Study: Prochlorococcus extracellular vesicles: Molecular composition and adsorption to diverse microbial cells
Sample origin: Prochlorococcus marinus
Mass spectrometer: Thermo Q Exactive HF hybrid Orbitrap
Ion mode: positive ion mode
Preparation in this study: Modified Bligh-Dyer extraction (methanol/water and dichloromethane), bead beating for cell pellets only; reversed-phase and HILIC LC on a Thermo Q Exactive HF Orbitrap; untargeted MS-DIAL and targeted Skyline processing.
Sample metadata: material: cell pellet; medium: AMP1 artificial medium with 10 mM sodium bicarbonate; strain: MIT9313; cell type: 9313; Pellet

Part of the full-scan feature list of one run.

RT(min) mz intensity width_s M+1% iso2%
23.14 786.734 4.8e5 6 - -
23.14 578.751 4.0e5 7 - -
23.14 812.662 3.8e5 9 - -
23.14 250.051 3.8e5 18 - -
23.14 388.867 3.7e5 9 - -
23.14 790.672 3.5e5 6 - -
23.14 682.768 3.0e5 7 - -
23.14 154.097 2.9e5 116 - -
23.14 828.635 2.0e5 4 - -
23.14 348.849 2.0e5 9 - -
23.14 436.828 1.9e5 8 - -
23.14 560.802 1.8e5 6 - -
23.14 350.873 1.8e5 10 - -
23.14 386.843 1.7e5 5 - -
23.15 702.752 7.2e5 8 - -
23.15 618.769 6.8e5 9 - -
23.15 334.854 5.1e5 10 - -
23.15 556.769 4.9e5 9 - -
23.15 640.751 4.6e5 8 - -
23.15 724.732 4.4e5 8 - -
23.15 468.790 4.4e5 10 - -
23.15 602.757 4.0e5 9 - -
23.15 536.785 3.8e5 10 - -
23.15 864.709 3.7e5 5 - -
23.15 598.786 3.6e5 8 - -
23.15 746.717 3.5e5 6 - -
23.15 700.683 3.3e5 8 - -
23.15 656.698 2.9e5 6 - -
23.15 666.795 2.8e5 7 - -
23.15 678.708 2.8e5 7 - -
23.15 458.813 2.7e5 11 - -
23.15 852.677 2.5e5 4 - -
23.15 536.759 2.4e5 7 - -
23.15 156.077 2.4e5 113 - -
23.15 642.749 2.4e5 6 - -
23.15 94.546 2.3e5 78 - -
23.15 136.950 1.9e5 30 - -
23.15 806.649 1.9e5 5 - -
23.17 658.788 7.8e5 9 - -
23.17 534.787 7.8e5 10 - -
